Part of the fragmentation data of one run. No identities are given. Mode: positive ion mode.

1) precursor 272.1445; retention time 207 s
105.036 <0.15> 107.088 <0.09> 149.058 <1.00> 150.056 <0.19> 157.120 <0.07> 171.067 <0.08> 177.100 <0.10> 191.061 <0.06> 201.079 <0.08> 203.041 <0.06>
207.034 <0.06> 211.079 <0.13> 215.111 <0.08> 216.011 <0.07> 226.069 <0.08> 255.120 <0.40> 255.184 <0.10> 256.127 <0.11>

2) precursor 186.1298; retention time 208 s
91.066 <0.50> 123.079 <0.54> 125.099 <0.77> 127.075 <0.36> 127.090 <0.26> 152.042 <0.43> 163.117 <1.00> 165.064 <0.47> 167.103 <0.34> 168.108 <0.21>
179.954 <0.42>

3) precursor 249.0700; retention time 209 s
113.962 <0.34> 129.056 <0.78> 156.083 <0.40> 163.109 <0.45> 175.061 <0.69> 181.110 <0.42> 197.006 <0.35> 213.141 <0.84> 214.999 <0.26> 231.153 <0.70>
233.123 <0.71> 233.150 <0.62> 249.067 <1.00>

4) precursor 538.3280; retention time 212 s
90.056 <0.32> 107.057 <0.34> 117.092 <0.32> 133.082 <0.47> 213.129 <0.36> 221.133 <0.53> 223.069 <0.32> 239.149 <0.33> 257.080 <0.32> 309.150 <0.33>
325.133 <0.75> 327.190 <0.31> 337.090 <1.00> 337.135 <0.41> 338.110 <0.59> 353.186 <0.51> 366.127 <0.31> 522.092 <0.32>

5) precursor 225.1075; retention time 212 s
91.057 <0.14> 99.039 <0.20> 101.020 <0.14> 106.068 <0.09> 107.090 <0.09> 108.088 <0.11> 161.091 <0.09> 163.135 <0.09> 165.094 <0.09> 165.125 <0.16>
179.109 <0.09> 189.109 <0.21> 191.140 <0.08> 207.134 <0.21> 209.114 <0.14> 209.155 <0.09> 211.083 <0.11> 225.108 <1.00>

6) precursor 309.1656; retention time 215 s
97.037 <0.09> 99.090 <0.11> 135.049 <0.12> 149.083 <0.15> 173.083 <0.11> 177.129 <0.12> 185.043 <0.10> 193.162 <0.14> 231.061 <0.12> 266.187 <0.14>
275.158 <0.10> 279.120 <0.09> 290.125 <0.14> 291.177 <0.33> 292.114 <0.11> 298.034 <0.11> 307.197 <0.13> 309.167 <1.00>

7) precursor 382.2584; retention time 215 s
161.107 <0.06> 163.110 <0.06> 179.117 <0.06> 209.115 <0.11> 209.188 <0.07> 218.137 <0.06> 219.098 <0.06> 265.149 <0.07> 273.090 <0.07> 290.207 <0.26>
293.138 <0.06> 345.203 <0.06> 347.173 <0.10> 363.202 <0.14> 365.203 <0.11> 366.194 <0.09> 380.225 <0.07> 382.259 <1.00>

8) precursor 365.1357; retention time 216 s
129.085 <0.07> 167.081 <0.06> 183.107 <0.05> 193.088 <0.05> 193.111 <0.07> 209.111 <0.05> 221.038 <0.05> 227.039 <0.05> 234.089 <0.05> 243.112 <0.05>
269.178 <0.05> 275.060 <0.05> 287.056 <0.05> 305.134 <0.05> 331.202 <0.05> 349.211 <0.06> 363.175 <0.10> 365.132 <1.00>

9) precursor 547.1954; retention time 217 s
133.092 <0.03> 189.031 <0.03> 233.074 <0.19> 237.104 <0.03> 249.034 <0.03> 335.172 <0.04> 337.103 <1.00> 338.052 <0.08> 338.107 <0.20> 339.126 <0.05>
340.130 <0.03> 343.111 <0.03> 376.162 <0.04> 397.138 <0.03> 404.254 <0.03> 439.267 <0.03> 493.272 <0.04> 531.318 <0.03>

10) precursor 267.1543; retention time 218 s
91.044 <0.89> 95.084 <0.75> 97.060 <0.95> 99.059 <0.82> 105.034 <1.00> 131.082 <0.83> 137.059 <0.86> 161.087 <0.72> 161.135 <0.74> 167.065 <0.92>
167.141 <0.74> 173.130 <0.65> 175.075 <0.63> 189.082 <0.75> 203.029 <0.83> 205.199 <0.55> 249.149 <0.95> 249.177 <0.68>

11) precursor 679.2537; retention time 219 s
169.106 <0.07> 181.051 <0.07> 183.055 <0.05> 187.099 <0.05> 261.149 <0.06> 269.124 <0.05> 291.158 <0.05> 307.149 <0.05> 337.102 <0.60> 338.096 <0.13>
349.142 <0.06> 351.174 <0.09> 363.174 <0.07> 365.132 <1.00> 366.099 <0.09> 366.136 <0.24> 367.134 <0.06> 377.081 <0.05>

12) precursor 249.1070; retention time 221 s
135.080 <0.04> 143.150 <0.04> 161.089 <0.02> 230.163 <0.03> 231.137 <0.04> 249.107 <1.00>

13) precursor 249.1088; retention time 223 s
163.093 <0.83> 171.121 <1.00> 177.007 <0.50> 189.131 <0.50> 195.126 <0.83> 202.061 <0.83> 203.140 <0.52> 205.067 <0.70>

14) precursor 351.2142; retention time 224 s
95.093 <0.26> 101.060 <0.25> 133.067 <0.32> 163.082 <0.17> 167.077 <0.23> 196.055 <0.33> 201.014 <0.18> 208.088 <0.19> 229.048 <0.19> 234.107 <0.15>
247.068 <0.15> 249.106 <0.21> 273.171 <0.20> 275.207 <0.23> 293.179 <0.25> 333.197 <0.25> 349.156 <1.00> 349.204 <0.70>

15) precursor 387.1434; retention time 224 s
157.058 <0.80> 199.083 <0.51> 208.068 <0.88> 217.084 <0.54> 259.070 <0.48> 267.112 <0.60> 280.073 <0.46> 284.088 <0.57> 289.141 <0.50> 293.086 <0.67>
295.171 <0.71> 323.100 <0.54> 331.141 <0.54> 337.107 <1.00> 369.126 <0.60> 369.152 <0.70> 370.131 <0.50> 385.227 <0.62>

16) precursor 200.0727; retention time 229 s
91.055 <1.00> 92.058 <0.17> 106.048 <0.26> 107.043 <0.13> 113.100 <0.15> 119.058 <0.20> 127.061 <0.11> 154.972 <0.21> 155.015 <0.72> 156.019 <0.16>
183.105 <0.12> 191.062 <0.09>

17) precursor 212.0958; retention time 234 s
105.036 <0.40> 106.039 <0.07> 107.068 <0.05> 110.109 <0.07> 135.078 <0.05> 135.107 <0.09> 146.957 <0.05> 149.060 <1.00> 149.123 <0.06> 150.061 <0.12>
155.111 <0.08> 175.144 <0.12> 193.051 <0.08> 193.148 <0.02> 193.865 <0.03> 195.133 <0.09>

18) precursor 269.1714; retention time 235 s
91.053 <0.34> 93.073 <0.32> 95.086 <0.20> 105.074 <0.39> 111.052 <0.37> 149.101 <1.00> 177.079 <0.36> 177.132 <0.55> 179.142 <0.28> 181.103 <0.23>
195.110 <0.25> 209.107 <0.25> 211.088 <0.28> 211.126 <0.50> 228.193 <0.30> 250.156 <0.25> 253.176 <0.27> 267.190 <0.25>

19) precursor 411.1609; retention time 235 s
105.073 <0.12> 107.086 <0.11> 193.119 <0.22> 217.113 <0.12> 291.133 <0.10> 351.145 <0.24> 365.170 <0.11> 365.246 <0.11> 377.229 <0.11> 393.156 <0.09>
393.222 <0.14> 393.249 <0.12> 395.199 <0.12> 395.239 <0.13> 409.174 <0.12> 409.205 <0.13> 409.248 <0.13> 411.158 <1.00>

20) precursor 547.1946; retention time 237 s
149.059 <0.16> 169.038 <0.09> 209.079 <0.10> 210.144 <0.14> 216.150 <0.10> 233.074 <0.29> 235.077 <0.11> 239.096 <0.14> 249.154 <0.15> 261.108 <0.21>
271.166 <0.09> 277.117 <0.12> 306.139 <0.13> 337.102 <1.00> 338.080 <0.16> 346.091 <0.12> 374.216 <0.10> 401.082 <0.10>

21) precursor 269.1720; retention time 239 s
97.098 <0.07> 99.038 <0.09> 107.090 <0.13> 109.103 <0.07> 149.131 <0.08> 150.102 <0.11> 159.115 <0.17> 160.120 <0.07> 165.124 <0.09> 178.098 <0.10>
179.120 <0.11> 179.141 <0.09> 195.139 <0.11> 196.135 <0.07> 208.059 <0.07> 216.027 <0.06> 251.168 <0.14> 269.171 <1.00>

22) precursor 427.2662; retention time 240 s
100.079 <0.10> 121.109 <0.11> 125.090 <0.09> 127.012 <0.11> 141.080 <0.09> 144.114 <0.09> 149.037 <0.11> 163.103 <0.10> 177.106 <0.09> 189.103 <0.09>
193.117 <0.12> 302.120 <0.11> 361.109 <0.10> 393.199 <0.13> 425.146 <0.11> 425.213 <0.14> 425.259 <0.12> 427.263 <1.00>

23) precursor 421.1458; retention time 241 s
177.136 <0.05> 191.076 <0.09> 217.153 <0.06> 219.059 <0.06> 223.101 <0.05> 229.144 <0.15> 233.064 <0.09> 237.115 <0.05> 249.092 <0.06> 254.199 <0.07>
261.116 <0.06> 286.183 <0.05> 293.208 <0.06> 305.089 <0.05> 356.153 <0.05> 403.275 <0.06> 419.236 <0.13> 421.143 <1.00>

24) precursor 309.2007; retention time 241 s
107.086 <0.20> 119.091 <0.16> 147.062 <0.19> 149.061 <0.16> 161.993 <0.16> 189.107 <0.31> 205.124 <0.24> 215.013 <0.16> 219.068 <0.16> 221.147 <0.22>
227.171 <0.17> 273.185 <0.32> 275.191 <0.34> 291.196 <0.37> 293.178 <0.16> 307.158 <0.31> 307.205 <0.17> 309.201 <1.00>

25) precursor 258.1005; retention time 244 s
99.079 <0.10> 105.021 <0.16> 105.034 <0.19> 106.033 <0.06> 141.061 <0.09> 160.986 <0.20> 163.074 <1.00> 164.078 <0.84> 165.083 <0.07> 178.999 <0.26>
189.042 <0.07> 191.058 <0.17> 197.001 <0.23> 209.072 <0.07> 215.025 <0.49> 217.015 <0.10> 240.115 <0.10> 258.101 <0.19>

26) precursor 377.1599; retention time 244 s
105.032 <0.72> 149.061 <0.52> 160.991 <0.53> 161.062 <0.26> 191.063 <0.29> 197.013 <0.46> 213.107 <0.42> 215.026 <0.85> 238.074 <0.23> 247.077 <0.25>
249.083 <0.27> 258.073 <0.68> 258.096 <0.83> 263.099 <0.25> 295.090 <1.00> 313.056 <0.25> 313.087 <0.55> 336.113 <0.26>

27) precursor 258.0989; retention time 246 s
100.087 <0.26> 103.070 <0.19> 105.041 <0.22> 106.016 <0.29> 163.057 <0.40> 163.075 <0.32> 164.063 <0.36> 178.993 <0.32> 179.161 <0.19> 193.121 <0.21>
196.980 <0.21> 197.021 <0.24> 197.995 <0.46> 198.019 <0.23> 215.021 <1.00> 216.003 <0.23> 233.039 <0.21> 237.058 <0.25>

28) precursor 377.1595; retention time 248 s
105.035 <0.06> 149.059 <0.03> 160.990 <0.10> 179.001 <0.10> 191.056 <0.03> 197.007 <0.04> 197.080 <0.03> 206.086 <0.03> 215.019 <0.12> 258.100 <1.00>
259.099 <0.08> 260.098 <0.04> 277.070 <0.08> 289.134 <0.03> 295.041 <0.06> 295.084 <0.25> 313.098 <0.16> 319.041 <0.03>

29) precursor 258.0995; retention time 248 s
105.031 <0.31> 117.092 <0.38> 124.049 <0.21> 160.993 <0.37> 163.074 <1.00> 164.080 <0.73> 165.068 <0.20> 179.004 <0.15> 197.012 <0.47> 198.014 <0.19>
209.066 <0.16> 215.022 <0.76> 217.022 <0.13> 239.084 <0.12> 239.128 <0.29> 240.134 <0.35> 241.170 <0.11> 258.098 <0.72>

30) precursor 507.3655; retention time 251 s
107.079 <0.31> 163.077 <0.35> 177.113 <0.31> 179.099 <0.29> 195.138 <0.36> 245.136 <0.41> 261.098 <0.47> 267.151 <0.82> 268.168 <0.41> 277.203 <0.54>
278.189 <0.32> 278.223 <0.34> 282.209 <0.31> 295.228 <1.00> 451.287 <0.31> 490.348 <0.29> 491.277 <0.54> 505.283 <0.42>

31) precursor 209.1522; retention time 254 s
99.040 <0.09> 105.037 <0.38> 149.055 <0.76> 151.092 <0.10> 151.108 <0.18> 153.096 <0.14> 162.098 <0.15> 163.022 <0.15> 173.129 <0.16> 177.055 <0.12>
189.086 <0.14> 191.129 <0.20> 192.151 <0.14> 193.158 <0.13> 209.150 <1.00>

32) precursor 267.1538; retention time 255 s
98.106 <0.06> 99.082 <0.04> 135.107 <0.04> 137.098 <0.06> 139.078 <0.04> 165.097 <0.04> 165.123 <0.04> 173.083 <0.06> 198.011 <0.05> 207.142 <0.04>
213.130 <0.04> 215.055 <0.05> 217.085 <0.06> 225.071 <0.04> 236.064 <0.07> 249.135 <0.06> 250.144 <0.05> 267.153 <1.00>

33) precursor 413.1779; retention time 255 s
105.035 <0.19> 115.038 <0.19> 125.096 <0.13> 149.035 <0.14> 149.060 <1.00> 150.025 <0.13> 175.109 <0.28> 193.084 <0.21> 203.100 <0.15> 211.092 <0.31>
235.127 <0.15> 247.125 <0.17> 259.163 <0.13> 269.106 <0.13> 307.120 <0.26> 361.200 <0.14> 396.208 <0.16> 411.193 <0.13>

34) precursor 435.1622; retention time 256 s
137.099 <0.02> 175.117 <0.04> 181.052 <0.02> 189.097 <0.02> 227.131 <0.05> 233.087 <0.02> 235.129 <0.09> 245.133 <0.03> 295.148 <0.02> 296.173 <0.02>
317.109 <0.03> 317.134 <0.04> 341.187 <0.02> 377.150 <0.07> 415.238 <0.03> 433.171 <0.02> 433.255 <0.05> 435.159 <1.00>

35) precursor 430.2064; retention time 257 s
125.071 <0.07> 171.099 <0.20> 175.099 <0.08> 189.113 <0.20> 207.129 <0.08> 211.130 <0.09> 213.108 <0.15> 227.127 <0.55> 235.132 <0.27> 245.136 <1.00>
287.129 <0.09> 295.122 <0.07> 295.155 <0.17> 395.255 <0.15> 397.209 <0.15> 397.237 <0.07> 415.232 <0.78> 430.206 <0.07>

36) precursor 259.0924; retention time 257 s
103.080 <0.01> 133.036 <0.01> 189.110 <0.01> 201.039 <0.01> 215.021 <0.01> 237.063 <0.01> 257.252 <0.01> 259.092 <1.00>

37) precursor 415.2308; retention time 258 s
95.045 <0.09> 97.104 <0.09> 107.088 <0.08> 125.078 <0.08> 126.098 <0.09> 149.099 <0.09> 189.115 <0.17> 201.072 <0.08> 207.062 <0.10> 213.121 <0.08>
227.136 <0.17> 233.059 <0.09> 235.146 <0.09> 245.139 <0.14> 250.135 <0.09> 259.089 <0.17> 278.211 <0.08> 415.225 <1.00>

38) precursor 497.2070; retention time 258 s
165.115 <0.05> 175.078 <0.03> 175.115 <0.07> 179.115 <0.03> 233.082 <0.04> 239.122 <0.04> 255.107 <0.05> 259.093 <1.00> 260.067 <0.07> 260.098 <0.17>
261.106 <0.44> 262.115 <0.09> 387.144 <0.03> 437.156 <0.05> 479.309 <0.03> 480.242 <0.03> 495.231 <0.04> 497.206 <0.11>

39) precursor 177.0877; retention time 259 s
132.003 <0.11> 177.091 <1.00>

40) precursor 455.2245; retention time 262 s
95.055 <0.60> 97.108 <0.61> 161.084 <0.50> 163.109 <0.60> 173.113 <0.60> 181.127 <0.51> 205.132 <0.57> 249.162 <0.53> 269.188 <0.82> 291.195 <0.57>
293.169 <0.86> 321.084 <0.52> 409.255 <0.73> 435.278 <0.53> 437.276 <0.60> 439.255 <0.61> 453.185 <0.55> 453.252 <1.00>

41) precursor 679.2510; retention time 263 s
123.081 <0.06> 145.103 <0.04> 161.099 <0.06> 168.103 <0.04> 173.137 <0.05> 221.114 <0.05> 315.113 <0.06> 337.032 <0.04> 337.098 <0.48> 338.089 <0.06>
338.119 <0.07> 347.111 <0.04> 365.131 <1.00> 365.175 <0.05> 366.138 <0.15> 367.091 <0.04> 367.150 <0.08> 471.181 <0.05>

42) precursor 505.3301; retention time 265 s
121.102 <0.54> 125.094 <0.59> 162.085 <0.52> 197.140 <0.55> 224.087 <0.67> 240.135 <0.54> 261.083 <0.55> 265.137 <0.78> 267.053 <0.54> 267.150 <0.74>
285.094 <0.58> 360.232 <0.54> 471.054 <0.51> 472.239 <0.54> 475.058 <0.90> 485.197 <0.58> 503.207 <1.00> 503.331 <0.60>

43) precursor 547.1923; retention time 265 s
160.113 <0.06> 229.080 <0.06> 233.080 <0.12> 249.188 <0.06> 257.159 <0.07> 263.118 <0.06> 286.054 <0.05> 295.088 <0.05> 299.140 <0.06> 311.177 <0.06>
323.098 <0.06> 335.164 <0.07> 336.186 <0.07> 337.101 <1.00> 338.085 <0.14> 338.111 <0.33> 453.248 <0.05> 508.260 <0.05>

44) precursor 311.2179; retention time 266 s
125.038 <0.23> 157.092 <0.20> 173.120 <0.35> 187.109 <0.20> 189.083 <0.22> 189.120 <0.21> 199.064 <0.22> 209.114 <0.30> 275.155 <0.22> 275.202 <0.33>
277.186 <0.38> 277.208 <0.39> 292.160 <0.24> 293.175 <0.50> 293.206 <1.00> 295.213 <0.44> 309.195 <0.23> 311.216 <0.64>

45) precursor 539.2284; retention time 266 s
109.096 <0.22> 121.055 <0.20> 135.084 <0.17> 137.055 <0.17> 161.072 <0.20> 165.092 <0.30> 177.049 <1.00> 177.137 <0.24> 195.066 <0.79> 196.107 <0.19>
249.155 <0.19> 293.223 <0.18> 327.158 <0.27> 337.084 <0.25> 505.336 <0.20> 536.307 <0.45> 537.282 <0.28> 537.337 <0.30>

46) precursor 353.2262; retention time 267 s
99.026 <0.06> 107.058 <0.06> 113.096 <0.06> 133.104 <0.06> 149.034 <0.06> 163.151 <0.07> 164.081 <0.07> 165.073 <0.09> 167.115 <0.06> 235.131 <0.06>
259.205 <0.07> 279.181 <0.07> 292.892 <0.07> 299.198 <0.08> 351.077 <0.07> 351.126 <0.08> 351.212 <0.84> 353.227 <1.00>

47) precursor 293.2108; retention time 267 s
93.063 <0.48> 95.051 <0.32> 107.064 <0.30> 107.083 <0.34> 113.100 <0.31> 127.112 <0.33> 137.029 <0.34> 167.108 <0.43> 183.086 <0.34> 183.138 <0.33>
205.014 <0.44> 221.193 <0.31> 229.190 <0.30> 234.196 <0.33> 257.155 <0.31> 275.194 <1.00> 277.217 <0.96> 290.985 <0.28>

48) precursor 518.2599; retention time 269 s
95.050 <0.53> 117.067 <0.58> 149.037 <0.60> 157.078 <0.65> 160.046 <0.50> 245.067 <0.55> 261.103 <0.91> 287.146 <0.48> 287.204 <0.50> 307.141 <1.00>
371.202 <0.53> 397.197 <0.52> 419.184 <0.47> 441.212 <0.67> 446.303 <0.66> 475.256 <0.53> 485.285 <0.78> 518.253 <0.58>

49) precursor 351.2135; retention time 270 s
99.044 <0.11> 107.066 <0.09> 127.074 <0.10> 149.063 <0.09> 201.122 <0.09> 211.071 <0.08> 211.102 <0.09> 218.038 <0.09> 222.088 <0.09> 223.098 <0.11>
231.099 <0.12> 261.210 <0.09> 279.185 <0.09> 305.195 <0.10> 313.142 <0.09> 335.219 <0.10> 349.203 <0.13> 351.211 <1.00>

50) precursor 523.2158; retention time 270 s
167.106 <0.08> 183.114 <0.13> 201.129 <0.16> 221.179 <0.08> 223.133 <0.13> 234.158 <0.08> 280.162 <0.09> 311.155 <0.14> 335.247 <0.08> 403.157 <0.09>
463.172 <0.21> 463.204 <0.20> 464.211 <0.12> 489.300 <0.10> 521.255 <0.08> 521.314 <0.14> 521.350 <0.12> 523.210 <1.00>

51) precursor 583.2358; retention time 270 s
83.032 <0.07> 159.100 <0.07> 183.115 <0.14> 201.130 <0.10> 240.151 <0.07> 267.130 <0.07> 267.163 <0.18> 345.127 <0.08> 403.169 <0.09> 404.175 <0.10>
421.170 <0.08> 463.198 <0.15> 464.209 <0.15> 523.205 <0.31> 524.217 <0.09> 568.310 <0.08> 581.360 <0.09> 583.238 <1.00>

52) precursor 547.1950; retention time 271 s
133.971 <0.04> 199.100 <0.06> 223.099 <0.04> 227.097 <0.04> 233.081 <0.15> 255.045 <0.04> 265.148 <0.04> 275.013 <0.05> 305.144 <0.04> 307.163 <0.06>
309.198 <0.04> 310.184 <0.04> 337.027 <0.04> 337.107 <1.00> 338.099 <0.20> 387.176 <0.05> 509.249 <0.05> 529.262 <0.05>

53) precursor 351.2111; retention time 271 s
99.042 <0.11> 161.099 <0.09> 163.054 <0.10> 177.117 <0.09> 182.117 <0.10> 195.078 <0.09> 233.067 <0.10> 249.044 <0.12> 259.207 <0.09> 295.197 <0.13>
317.149 <0.11> 328.197 <0.10> 333.073 <0.10> 334.201 <0.20> 335.240 <0.11> 349.196 <0.57> 349.233 <0.10> 351.208 <1.00>

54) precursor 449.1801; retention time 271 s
97.102 <0.04> 191.102 <0.04> 209.075 <0.05> 227.128 <0.10> 241.147 <0.07> 245.137 <0.10> 251.171 <0.05> 259.133 <0.06> 259.158 <0.10> 272.139 <0.05>
291.084 <0.04> 315.133 <0.04> 333.086 <0.12> 389.123 <0.04> 411.214 <0.04> 429.249 <0.14> 447.219 <0.07> 449.177 <1.00>

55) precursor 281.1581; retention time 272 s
85.057 <0.06> 121.105 <0.04> 183.071 <0.05> 185.122 <0.04> 193.023 <0.05> 197.066 <0.05> 199.164 <0.04> 207.072 <0.05> 211.076 <0.18> 212.069 <0.05>
221.091 <0.04> 225.091 <0.19> 239.058 <0.05> 239.101 <0.09> 248.120 <0.05> 263.134 <0.06> 263.161 <0.08> 281.158 <1.00>

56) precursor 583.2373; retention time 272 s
143.089 <0.10> 167.103 <0.08> 201.105 <0.14> 201.133 <0.09> 261.111 <0.12> 283.129 <0.08> 343.148 <0.13> 373.203 <0.09> 403.162 <0.13> 463.180 <0.15>
523.122 <0.08> 523.184 <0.17> 523.213 <0.20> 563.336 <0.08> 580.320 <0.09> 581.287 <0.16> 581.360 <0.17> 583.240 <1.00>

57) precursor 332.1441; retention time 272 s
105.030 <0.16> 107.087 <0.07> 121.100 <0.06> 135.088 <0.09> 149.017 <0.18> 149.058 <1.00> 150.035 <0.09> 150.055 <0.11> 158.110 <0.07> 169.106 <0.07>
271.189 <0.09> 293.146 <0.07> 295.177 <0.11> 295.223 <0.07> 297.149 <0.11> 313.211 <0.12> 315.130 <0.15> 330.142 <0.07>

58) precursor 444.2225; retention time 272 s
93.061 <0.31> 137.095 <0.28> 149.061 <0.77> 159.063 <0.43> 203.125 <0.32> 209.110 <0.29> 227.129 <0.33> 233.071 <1.00> 241.095 <0.32> 259.160 <0.57>
261.102 <0.34> 339.211 <0.29> 351.143 <0.35> 390.268 <0.27> 409.221 <0.38> 410.240 <0.27> 427.209 <0.38> 428.229 <0.27>

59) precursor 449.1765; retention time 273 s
95.048 <0.11> 181.071 <0.10> 195.128 <0.10> 197.069 <0.11> 207.155 <0.12> 229.061 <0.09> 238.144 <0.09> 245.132 <0.11> 263.119 <0.09> 281.146 <0.12>
309.177 <0.10> 333.078 <0.15> 333.102 <0.13> 369.261 <0.11> 391.168 <0.15> 447.192 <0.14> 447.243 <0.16> 449.183 <1.00>

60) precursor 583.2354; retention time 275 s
201.117 <0.16> 207.038 <0.12> 217.118 <0.12> 261.116 <0.21> 267.162 <0.51> 343.156 <0.15> 344.144 <0.16> 351.169 <0.13> 403.153 <0.18> 403.167 <0.19>
438.217 <0.15> 463.139 <0.14> 463.183 <0.21> 463.207 <0.43> 523.218 <0.41> 565.295 <0.17> 581.344 <0.22> 583.242 <1.00>

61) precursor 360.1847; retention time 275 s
105.033 <0.12> 125.093 <0.08> 129.065 <0.07> 141.096 <0.11> 163.040 <0.07> 163.074 <1.00> 164.077 <0.19> 173.114 <0.07> 178.103 <0.11> 179.111 <0.07>
189.116 <0.08> 190.113 <0.07> 197.121 <0.07> 268.223 <0.07> 307.175 <0.07> 325.138 <0.07> 325.206 <0.09> 358.319 <0.08>

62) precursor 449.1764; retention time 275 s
89.063 <0.25> 125.093 <0.15> 149.025 <1.00> 149.060 <0.78> 150.067 <0.20> 193.086 <0.76> 194.085 <0.20> 227.121 <0.68> 237.071 <0.48> 241.141 <0.59>
245.140 <0.49> 259.149 <0.16> 341.107 <0.41> 411.235 <0.28> 429.253 <0.75> 430.245 <0.36> 447.161 <0.16> 449.175 <0.66>

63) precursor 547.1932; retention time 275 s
96.871 <0.05> 141.128 <0.05> 167.096 <0.05> 183.107 <0.06> 221.121 <0.05> 233.078 <0.24> 237.096 <0.05> 309.210 <0.05> 337.061 <0.23> 337.104 <1.00>
338.085 <0.10> 338.118 <0.12> 365.132 <0.06> 366.138 <0.05> 396.732 <0.05> 397.230 <0.05> 434.252 <0.08> 545.288 <0.08>

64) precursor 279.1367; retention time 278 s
103.048 <0.10> 131.045 <0.17> 132.058 <0.23> 149.059 <0.10> 155.104 <0.12> 161.139 <0.10> 171.088 <0.14> 186.107 <0.09> 204.093 <0.09> 229.072 <0.10>
237.077 <0.17> 239.105 <0.10> 243.177 <0.09> 244.207 <0.12> 252.199 <0.10> 277.176 <0.11> 277.208 <0.19> 279.140 <1.00>

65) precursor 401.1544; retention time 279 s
143.106 <0.13> 157.071 <0.11> 161.102 <0.11> 166.133 <0.12> 217.134 <0.10> 228.129 <0.14> 243.136 <0.14> 259.030 <0.11> 271.083 <0.14> 336.167 <0.14>
362.200 <0.13> 367.194 <0.13> 383.226 <0.10> 385.164 <0.24> 385.250 <0.13> 386.191 <0.10> 399.248 <0.10> 401.157 <1.00>

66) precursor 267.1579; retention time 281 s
86.059 <0.68> 112.077 <0.53> 149.068 <0.42> 155.116 <0.53> 179.024 <0.92> 196.988 <0.79> 215.029 <0.66> 231.080 <0.75> 234.161 <0.41> 249.144 <1.00>
249.180 <0.52> 249.211 <0.35> 251.208 <0.26> 261.099 <0.65> 265.187 <0.58> 265.252 <0.26>

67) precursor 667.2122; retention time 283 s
105.061 <0.09> 147.104 <0.09> 169.100 <0.10> 183.121 <0.10> 227.147 <0.14> 277.183 <0.09> 335.178 <0.34> 337.104 <0.96> 338.109 <0.35> 353.097 <1.00>
353.161 <0.08> 353.200 <0.20> 354.084 <0.16> 354.104 <0.21> 365.127 <0.12> 429.194 <0.08> 527.241 <0.10> 609.253 <0.23>

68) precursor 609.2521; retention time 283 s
107.090 <0.12> 143.045 <0.11> 184.057 <0.11> 205.154 <0.10> 227.132 <0.19> 267.124 <0.12> 293.174 <0.17> 299.193 <0.10> 321.173 <0.10> 337.100 <0.19>
373.069 <0.10> 429.145 <0.11> 435.235 <0.12> 489.197 <0.12> 550.228 <0.20> 607.247 <0.10> 607.312 <0.13> 609.255 <1.00>

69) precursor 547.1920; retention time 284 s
89.047 <0.06> 124.083 <0.04> 141.089 <0.05> 157.126 <0.04> 233.043 <0.04> 233.076 <0.14> 245.099 <0.05> 261.113 <0.09> 278.176 <0.06> 303.112 <0.04>
337.056 <0.14> 337.100 <1.00> 337.212 <0.04> 338.107 <0.17> 349.206 <0.04> 369.233 <0.04> 479.290 <0.05> 545.298 <0.06>

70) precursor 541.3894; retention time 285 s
101.092 <0.50> 115.076 <0.29> 117.091 <1.00> 125.098 <0.67> 143.113 <0.31> 165.128 <0.31> 175.129 <0.85> 233.184 <0.31> 259.947 <0.38> 263.151 <0.32>
264.182 <0.29> 291.220 <0.38> 313.179 <0.28> 443.209 <0.29> 489.368 <0.30> 507.309 <0.33> 539.217 <0.53> 539.294 <0.29>

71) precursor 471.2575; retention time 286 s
107.091 <0.12> 123.082 <0.11> 163.091 <0.14> 209.121 <0.14> 227.128 <1.00> 228.125 <0.16> 233.045 <0.13> 233.084 <0.30> 245.136 <0.27> 249.143 <0.17>
261.108 <0.88> 262.104 <0.15> 283.163 <0.17> 337.120 <0.12> 453.232 <0.28> 454.256 <0.16> 469.065 <0.11> 469.266 <0.13>

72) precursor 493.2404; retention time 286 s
109.100 <0.54> 111.048 <0.53> 139.113 <0.50> 160.997 <0.57> 189.102 <0.50> 203.176 <0.42> 226.039 <0.50> 227.125 <1.00> 233.081 <0.57> 259.089 <0.48>
281.138 <0.44> 306.185 <0.50> 351.097 <0.42> 415.238 <0.49> 455.272 <0.51> 456.341 <0.44> 490.299 <0.86> 491.243 <0.62>

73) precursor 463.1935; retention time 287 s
125.096 <0.03> 173.080 <0.02> 173.129 <0.03> 196.103 <0.02> 209.121 <0.02> 233.066 <0.02> 237.074 <0.02> 275.124 <0.02> 291.192 <0.05> 318.188 <0.02>
329.217 <0.03> 347.084 <0.03> 347.117 <0.03> 401.079 <0.03> 435.145 <0.02> 461.219 <0.03> 461.294 <0.05> 463.195 <1.00>

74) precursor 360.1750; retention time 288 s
101.065 <0.07> 105.031 <0.24> 163.075 <1.00> 164.071 <0.10> 169.077 <0.07> 169.126 <0.11> 179.111 <0.08> 185.113 <0.07> 213.116 <0.08> 221.190 <0.11>
225.114 <0.07> 227.132 <0.07> 240.109 <0.08> 245.135 <0.09> 300.996 <0.07> 340.245 <0.08> 341.192 <0.08> 343.189 <0.12>

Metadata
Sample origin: Homo sapiens
Acquired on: maXis
Material: skin swab
Extract: 80% methanol
Clinical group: deceased
Method: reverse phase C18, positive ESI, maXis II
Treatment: decomposition of donor body outdoors
Dataset: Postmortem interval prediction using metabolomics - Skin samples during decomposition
